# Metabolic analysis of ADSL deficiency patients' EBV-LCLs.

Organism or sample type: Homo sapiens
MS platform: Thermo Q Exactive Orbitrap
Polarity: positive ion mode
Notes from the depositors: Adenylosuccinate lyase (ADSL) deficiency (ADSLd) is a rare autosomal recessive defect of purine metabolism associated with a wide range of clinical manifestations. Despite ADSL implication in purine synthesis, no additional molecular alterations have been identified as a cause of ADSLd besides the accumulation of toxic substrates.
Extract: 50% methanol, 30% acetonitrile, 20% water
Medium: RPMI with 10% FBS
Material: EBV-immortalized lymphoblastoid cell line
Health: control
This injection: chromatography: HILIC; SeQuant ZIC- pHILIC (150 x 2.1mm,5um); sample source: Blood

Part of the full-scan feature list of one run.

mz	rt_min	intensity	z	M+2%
205.119	4.44	1.7e5	-	-
264.159	4.44	1.1e5	-	-
85.028	4.44	1.1e5	-	-
205.122	4.44	9.9e4	-	-
217.107	4.46	6.8e5	-	-
248.124	4.46	4.2e5	-	-
148.060	4.46	3.7e5	-	-
98.984	4.46	3.1e5	-	-
141.066	4.46	3.0e5	-	-
178.107	4.46	2.8e5	-	-
315.158	4.46	2.6e5	-	-
172.060	4.46	2.3e5	-	-
129.066	4.46	2.2e5	-	-
205.121	4.46	2.1e5	-	-
338.144	4.46	2.1e5	-	-
328.160	4.46	1.6e5	-	-
358.050	4.46	1.5e5	-	-
243.095	4.46	1.3e5	-	-
196.097	4.46	1.3e5	-	-
85.027	4.46	1.1e5	-	-
365.207	4.46	1.0e5	-	-
190.127	4.46	9.1e4	-	-
189.073	4.48	1.3e5	-	-
172.133	4.48	1.2e5	-	-
309.204	4.48	8.3e4	-	-
251.123	4.50	2.9e5	-	-
186.222	4.50	1.2e5	-	-
199.181	4.50	1.0e5	-	-
187.999	4.50	9.8e4	-	-
184.064	4.53	2.8e5	-	-
98.984	4.53	2.5e5	-	-
152.047	4.53	1.7e5	-	-
206.046	4.53	1.2e5	-	-
256.154	4.53	8.2e4	-	-
118.083	4.55	1.2e6	-	-
118.073	4.55	8.2e5	-	-
188.201	4.55	7.0e5	1	-
293.134	4.55	7.0e5	1	-
118.093	4.55	4.6e5	-	-
118.121	4.55	3.6e5	-	-
120.102	4.55	2.7e5	-	-
338.161	4.55	1.2e5	-	-
158.096	4.55	1.2e5	-	-
156.042	4.55	1.1e5	-	-
546.488	4.55	1.0e5	-	-
118.080	4.57	5.2e5	-	-
118.098	4.57	4.8e5	-	-
118.078	4.57	2.5e5	-	-
186.113	4.57	1.9e5	-	-
288.192	4.57	1.2e5	-	-
235.165	4.57	1.2e5	-	-
322.023	4.57	9.9e4	-	-
88.076	4.59	1.1e6	-	-
243.134	4.59	1.1e5	-	-
611.184	4.59	9.2e4	-	-
81.045	4.61	8.6e5	-	-
445.165	4.61	2.8e5	-	-
191.128	4.61	1.2e5	-	-
167.095	4.61	1.1e5	-	-
103.087	4.61	1.0e5	-	-
333.189	4.61	9.7e4	-	-
140.068	4.63	8.0e5	-	-
216.059	4.63	4.1e5	-	-
282.030	4.63	1.5e5	-	-
788.614	4.63	9.7e4	-	-
132.097	4.65	5.2e5	-	-
118.122	4.65	4.1e5	-	-
118.050	4.65	2.5e5	-	-
343.189	4.65	1.9e5	-	-
502.157	4.65	9.7e4	-	-
118.090	4.67	9.7e5	1	-
458.103	4.67	3.4e5	-	-
176.066	4.67	2.7e5	-	-
119.093	4.67	2.0e5	-	-
371.237	4.67	1.4e5	-	-
250.118	4.67	1.1e5	-	-
118.100	4.70	8.2e5	-	-
132.107	4.70	4.2e5	-	-
132.118	4.70	3.2e5	-	-
98.984	4.70	2.4e5	-	-
514.312	4.70	1.8e5	-	-
132.143	4.70	1.6e5	-	-
462.096	4.70	9.5e4	-	-
166.107	4.72	8.2e5	1	-
307.044	4.72	5.0e5	1	-
213.123	4.72	4.6e5	-	-
132.097	4.72	4.4e5	-	-
118.102	4.72	3.7e5	-	-
214.099	4.72	3.0e5	-	-
132.088	4.72	2.2e5	-	-
132.109	4.72	2.0e5	-	-
168.066	4.72	1.8e5	-	-
94.065	4.72	1.8e5	-	-
176.139	4.72	1.6e5	-	-
401.248	4.72	1.4e5	-	-
540.446	4.72	1.1e5	-	-
132.062	4.72	1.1e5	-	-
225.123	4.72	8.8e4	-	-
269.088	4.74	1.0e6	1	-
332.096	4.74	4.0e5	-	-
